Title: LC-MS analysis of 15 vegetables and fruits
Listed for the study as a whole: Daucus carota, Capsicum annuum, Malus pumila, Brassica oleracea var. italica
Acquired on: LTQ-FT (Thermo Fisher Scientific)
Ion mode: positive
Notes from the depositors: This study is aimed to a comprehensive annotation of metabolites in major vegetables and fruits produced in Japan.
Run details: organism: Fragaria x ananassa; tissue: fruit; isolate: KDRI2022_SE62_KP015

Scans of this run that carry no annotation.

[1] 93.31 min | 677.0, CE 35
strong (>30%): 560.3 615.6 616.4 658.7 659.5
medium (5-30%): 233.2 235.2 283.1 377.4 469.2 535.6 572.6 574.6 589.5 591.3 630.2 631.6 640.3 649.6 653.8 657.9 676.6

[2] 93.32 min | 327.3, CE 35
strong (>30%): 310.2
medium (5-30%): 214.1 228.2 250.2 282.2 309.4
weak (<5%): 128.7 129.9 143.1 144.1 155.1 213.1 227.2 249.2 292.3 300.3

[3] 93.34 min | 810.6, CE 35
strong (>30%): 793.5
medium (5-30%): 291.3 353.2 485.2 529.5 749.1 792.8
weak (<5%): 289.2 308.8 332.2 335.0 397.0 440.7 467.1 554.3 659.5 687.5 692.0 714.2 750.2 765.4 791.8

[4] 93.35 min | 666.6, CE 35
strong (>30%): 648.5
medium (5-30%): 252.0 310.2 322.1 343.3 369.1 420.8 449.3 463.2 492.2 494.3 495.2 501.6 527.8 528.8 541.3 577.5 603.9 617.3 620.4 625.4 649.1

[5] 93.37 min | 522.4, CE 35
strong (>30%): 184.1 504.4

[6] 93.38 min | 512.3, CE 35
strong (>30%): 312.9 377.4 493.4 494.3 495.0
medium (5-30%): 169.0 209.0 221.3 380.2 407.5 410.2 431.6 445.3 450.3 453.2 456.2 458.1 463.3 466.2 477.3 479.0 512.6

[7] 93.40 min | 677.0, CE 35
strong (>30%): 247.0 321.1 331.4 489.4 510.4 517.4 519.3 558.5 599.4 603.4 619.6 630.1 631.8 641.2 658.5 659.4 676.8
medium (5-30%): 240.8 329.1 398.9 612.4 616.8

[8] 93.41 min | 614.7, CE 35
strong (>30%): 227.2 529.4 532.5 551.2 572.4 573.4 596.6 597.5
medium (5-30%): 447.1 463.3 481.4 512.5 528.3 531.7 533.3 534.3 535.5 554.3 555.4 568.9 579.3 614.6

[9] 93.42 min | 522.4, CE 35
strong (>30%): 504.4
medium (5-30%): 184.0

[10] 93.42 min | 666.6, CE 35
strong (>30%): 648.3 649.0
medium (5-30%): 192.9 323.2 325.1 337.3 361.2 399.2 444.2 462.2 493.0 517.2 519.4 525.5 593.6 606.3 609.0 619.0 621.2 622.5 623.6 651.3

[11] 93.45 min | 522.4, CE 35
strong (>30%): 184.0 504.4

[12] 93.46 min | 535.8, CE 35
strong (>30%): 287.1 517.4 518.5
medium (5-30%): 268.9 288.1 310.4 334.1 345.1 369.5 437.5 453.4 461.4 476.8 477.5 490.1 491.2 492.2 495.6 500.1 506.1 516.2 531.5

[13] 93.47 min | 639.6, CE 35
strong (>30%): 283.2 369.3 371.2 387.3 389.3 407.0 579.3 620.9 621.6
medium (5-30%): 205.1 276.0 353.4 391.0 419.4 425.4 445.3 471.3 535.5 551.3 589.2 611.4 630.5

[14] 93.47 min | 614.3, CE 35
strong (>30%): 227.2 531.3 532.7 539.3 547.3 554.9 567.5 572.2 573.3 578.6 597.2
medium (5-30%): 307.4 359.1 406.6 524.4 528.1 529.4 537.7 552.3 579.4 586.0 596.1

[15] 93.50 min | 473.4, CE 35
strong (>30%): 409.5 455.4
medium (5-30%): 191.2 217.1 218.0 219.0 285.3 299.1 311.1 319.1 341.1 343.3 345.5 386.1 399.4 413.4 427.3 431.2 432.1 437.2 456.5 459.2

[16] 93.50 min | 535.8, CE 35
strong (>30%): 287.1 517.3
medium (5-30%): 193.1 222.7 255.1 285.1 288.3 289.3 297.1 337.3 365.4 381.1 403.2 405.0 431.5 449.3 454.4 461.2 475.5 477.5 489.1 518.7

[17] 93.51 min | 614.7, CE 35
strong (>30%): 227.2 532.5 572.7 597.1
medium (5-30%): 253.2 307.3 427.2 478.3 488.4 524.3 529.4 533.6 539.5 555.0 556.0 568.8 571.8 573.4 574.9 578.8 587.7 595.9

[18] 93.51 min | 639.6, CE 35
strong (>30%): 389.2 621.5
medium (5-30%): 215.1 219.0 287.2 319.4 371.3 373.1 387.3 401.9 406.7 412.1 435.2 452.6 509.2 579.8 581.6 583.5 590.4 598.1 605.6 611.6

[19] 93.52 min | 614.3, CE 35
strong (>30%): 227.1 529.1 532.5 555.2 572.3 573.3 595.9 597.4
medium (5-30%): 209.1 277.1 465.0 487.4 488.5 524.2 527.4 531.3 549.0 550.0 568.1 578.3 586.2 596.7

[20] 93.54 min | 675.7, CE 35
strong (>30%): 601.4 639.9 657.5
medium (5-30%): 232.1 309.3 369.1 383.1 388.2 403.9 415.1 446.3 461.7 499.3 542.6 615.4 618.0 619.3 629.3 635.6 639.1 658.3 675.8

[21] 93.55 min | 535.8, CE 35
strong (>30%): 287.1 517.2
medium (5-30%): 267.1 283.3 285.3 288.2 329.3 339.2 363.2 373.0 376.7 387.4 403.4 411.2 431.4 442.7 461.2 471.4 477.7 486.1 505.3 518.4

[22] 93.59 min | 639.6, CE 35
strong (>30%): 371.3 387.1 389.2 406.7 621.3
medium (5-30%): 225.0 249.4 259.2 349.4 365.2 369.4 407.6 419.2 429.9 506.4 551.3 565.3 575.3 579.3 602.9 604.0 611.6

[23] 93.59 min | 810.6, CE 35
strong (>30%): 793.4
medium (5-30%): 265.0 426.4 511.3 555.4 705.4 750.7 792.7
weak (<5%): 291.3 309.2 325.5 359.4 361.4 379.2 432.5 559.5 573.4 575.7 584.3 608.5 667.5 794.1

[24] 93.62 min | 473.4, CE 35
strong (>30%): 456.5
medium (5-30%): 161.0 181.2 254.1 307.1 308.6 312.3 338.0 340.9 343.2 352.4 386.3 387.4 400.1 402.1 410.5 424.6 427.8 438.3 455.8 457.5 467.4

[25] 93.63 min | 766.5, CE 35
strong (>30%): 749.5
medium (5-30%): 291.2 748.8
weak (<5%): 235.0 265.1 317.4 335.1 387.4 397.2 422.7 485.0 515.4 653.3 661.1 705.5 747.6

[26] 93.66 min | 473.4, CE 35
strong (>30%): 409.8 428.3 456.3 457.5
medium (5-30%): 178.7 196.9 256.0 288.1 307.3 312.8 329.0 342.3 363.8 374.0 376.2 410.4 417.5 426.1 438.0 438.9 453.2 459.5

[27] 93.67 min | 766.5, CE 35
strong (>30%): 748.9 749.5
medium (5-30%): 291.4 309.2 335.0 573.1 661.2
weak (<5%): 235.1 265.0 267.3 279.3 317.2 352.8 379.0 486.7 510.5 529.4 559.1 623.3 643.4 705.4

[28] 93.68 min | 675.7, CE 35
strong (>30%): 583.9 657.6
medium (5-30%): 269.1 305.2 343.2 369.2 379.3 415.2 427.7 438.9 485.3 505.3 525.2 529.2 555.2 571.4 601.6 615.5 639.8 643.3 658.3 675.5

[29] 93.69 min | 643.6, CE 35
strong (>30%): 335.6 607.7 625.5 626.5
medium (5-30%): 209.3 304.8 311.4 355.3 357.2 391.6 397.1 481.1 508.7 513.3 569.1 569.7 579.2 591.2 608.8 612.4 615.8 643.7

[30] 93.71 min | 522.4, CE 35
strong (>30%): 505.4
medium (5-30%): 184.0 185.0 504.4

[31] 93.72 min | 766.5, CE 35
strong (>30%): 749.3
medium (5-30%): 291.2 335.1 705.2
weak (<5%): 247.3 265.0 309.1 361.4 378.7 397.2 445.0 469.4 529.4 617.0 623.2 661.3 729.8 730.9

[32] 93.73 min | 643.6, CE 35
strong (>30%): 335.4 336.7 428.9 511.4 583.6 585.4 625.4
medium (5-30%): 211.1 271.2 284.6 307.0 309.2 356.0 357.4 369.3 371.6 427.2 439.3 500.2 527.8 594.6 597.8

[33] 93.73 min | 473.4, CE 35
strong (>30%): 410.3 456.2
medium (5-30%): 159.3 165.8 173.1 210.8 227.2 252.2 265.4 310.4 327.4 334.4 386.3 400.4 411.3 415.4 417.1 428.1 438.3 443.1 445.3 457.5

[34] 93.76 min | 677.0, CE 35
strong (>30%): 395.6 399.2 405.1 447.4 458.4 519.5 535.4 594.6 603.3 617.0 619.2 649.6 658.3 659.2
medium (5-30%): 267.1 289.2 336.4 341.4 390.5 609.1 632.7 640.5

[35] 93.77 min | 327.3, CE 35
strong (>30%): 310.2
medium (5-30%): 282.2
weak (<5%): 110.9 128.9 143.1 143.9 156.1 213.1 214.1 228.1 250.2 292.3 300.1

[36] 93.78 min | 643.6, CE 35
strong (>30%): 222.8 335.4 336.5 337.3 625.4 626.3
medium (5-30%): 283.2 353.2 371.0 374.4 392.2 406.3 407.4 451.3 557.1 568.2 585.7 594.2 597.5 599.7 627.0 643.9

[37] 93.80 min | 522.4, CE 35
strong (>30%): 184.1 504.4

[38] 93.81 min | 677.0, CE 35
strong (>30%): 363.3 543.3 630.5 640.5 658.4 659.4
medium (5-30%): 205.2 308.2 311.0 321.3 377.4 397.5 435.3 486.3 505.3 519.5 605.5 616.3 617.6 631.4 641.6 660.4

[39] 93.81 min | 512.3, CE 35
strong (>30%): 201.1 241.4 327.2 340.6 451.2 466.4 477.4 493.5 494.4 495.1 512.5
medium (5-30%): 165.0 250.1 264.4 297.1 409.3 437.4 455.7 468.3 469.9 476.0 485.2

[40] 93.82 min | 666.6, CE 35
strong (>30%): 310.1 317.3 330.0 371.2 372.2 464.5 491.4 497.5 507.4 536.5 552.9 561.2 593.6 606.0 606.9 617.2 622.5 638.3 647.6 648.6 649.3 666.2

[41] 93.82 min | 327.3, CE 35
strong (>30%): 310.2
medium (5-30%): 282.3
weak (<5%): 128.9 143.0 200.0 214.1 227.2 228.2 249.3 250.3 292.2 300.3

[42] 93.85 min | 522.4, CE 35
strong (>30%): 504.4
medium (5-30%): 184.0

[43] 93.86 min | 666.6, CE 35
strong (>30%): 338.9 371.2 411.4 446.4 485.0 492.3 518.5 548.3 562.6 599.7 617.2 621.0 630.1 630.8 636.1 643.2 648.5 649.3
medium (5-30%): 281.4 335.3 346.1 535.3

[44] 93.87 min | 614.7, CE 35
strong (>30%): 237.2 307.2 524.2 529.3 539.3 555.3 568.2 571.9 572.7 573.4 578.6 596.7 597.4
medium (5-30%): 381.0 532.6 534.4 546.9 550.4 554.4 565.5 570.2 595.7

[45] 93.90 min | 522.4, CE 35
strong (>30%): 184.1 504.4

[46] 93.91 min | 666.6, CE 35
strong (>30%): 371.4 387.3 549.9 617.4 635.4 648.7 649.4
medium (5-30%): 275.4 278.2 323.4 427.2 429.2 430.4 440.7 451.3 602.5 609.3 618.2 625.5 631.1 647.9 652.8

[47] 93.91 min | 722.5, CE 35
strong (>30%): 705.3
medium (5-30%): 291.2 703.7 704.6
weak (<5%): 309.1 317.4 334.8 343.2 469.4 579.3 616.2 617.1 660.4 661.4

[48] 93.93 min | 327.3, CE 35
strong (>30%): 310.2
medium (5-30%): 214.1 226.9 250.3 282.3 309.4
weak (<5%): 111.9 128.9 129.9 141.0 143.1 144.1 155.0 212.9 228.2 249.3 292.3 297.2

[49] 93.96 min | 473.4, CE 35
strong (>30%): 409.3 455.3
medium (5-30%): 158.0 196.8 209.1 211.1 219.0 267.2 285.2 317.1 344.4 385.5 406.2 408.4 411.3 415.6 427.2 428.6 430.7 432.2 437.4 456.7

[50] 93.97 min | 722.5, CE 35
strong (>30%): 705.4
medium (5-30%): 291.2 617.3
weak (<5%): 265.1 309.2 317.3 353.1 441.3 616.4 660.9 703.5

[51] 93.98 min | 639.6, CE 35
strong (>30%): 389.3 621.4
medium (5-30%): 201.1 204.9 323.4 346.1 353.4 369.3 371.3 387.2 388.3 403.1 407.0 413.1 441.3 523.4 555.3 593.4 603.5 611.6 622.5
weak (<5%): 597.8

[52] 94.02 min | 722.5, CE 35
strong (>30%): 705.4
medium (5-30%): 291.2 335.1 704.7
weak (<5%): 265.2 279.0 309.2 317.2 573.4 579.4 599.1 616.6 617.5 661.2 686.5

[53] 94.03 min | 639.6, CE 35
strong (>30%): 371.4 389.3 406.9 611.5 621.4
medium (5-30%): 187.2 189.0 204.9 215.1 218.7 249.1 311.3 341.4 369.3 375.5 387.2 406.0 435.3 513.2 533.3 551.2 579.3

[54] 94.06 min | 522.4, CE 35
strong (>30%): 184.0 504.4 505.4
medium (5-30%): 185.0

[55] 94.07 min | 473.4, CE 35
strong (>30%): 432.7 438.5 456.1 457.3
medium (5-30%): 191.1 207.2 227.2 240.5 255.4 270.2 327.4 331.1 352.7 369.4 407.2 410.4 411.5 429.5 431.7 439.3 443.2 459.2

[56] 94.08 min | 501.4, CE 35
strong (>30%): 409.5 427.4 483.3
medium (5-30%): 335.3 353.2
weak (<5%): 317.3 370.6 371.3

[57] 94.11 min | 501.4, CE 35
strong (>30%): 409.4 427.3 483.4
medium (5-30%): 335.4 353.3
weak (<5%): 370.9

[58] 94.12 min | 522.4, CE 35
strong (>30%): 184.0 504.6 505.4
medium (5-30%): 185.0

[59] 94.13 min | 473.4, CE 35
strong (>30%): 410.4 438.5 456.3
medium (5-30%): 138.1 204.9 223.1 253.0 307.3 350.5 353.1 377.3 384.1 392.4 399.5 403.5 407.4 409.5 417.3 418.3 457.3 462.1 464.9

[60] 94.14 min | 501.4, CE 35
strong (>30%): 410.5 428.4 484.4
medium (5-30%): 353.3 354.4 409.6 427.4 483.6
weak (<5%): 318.3 336.3 372.1 485.3
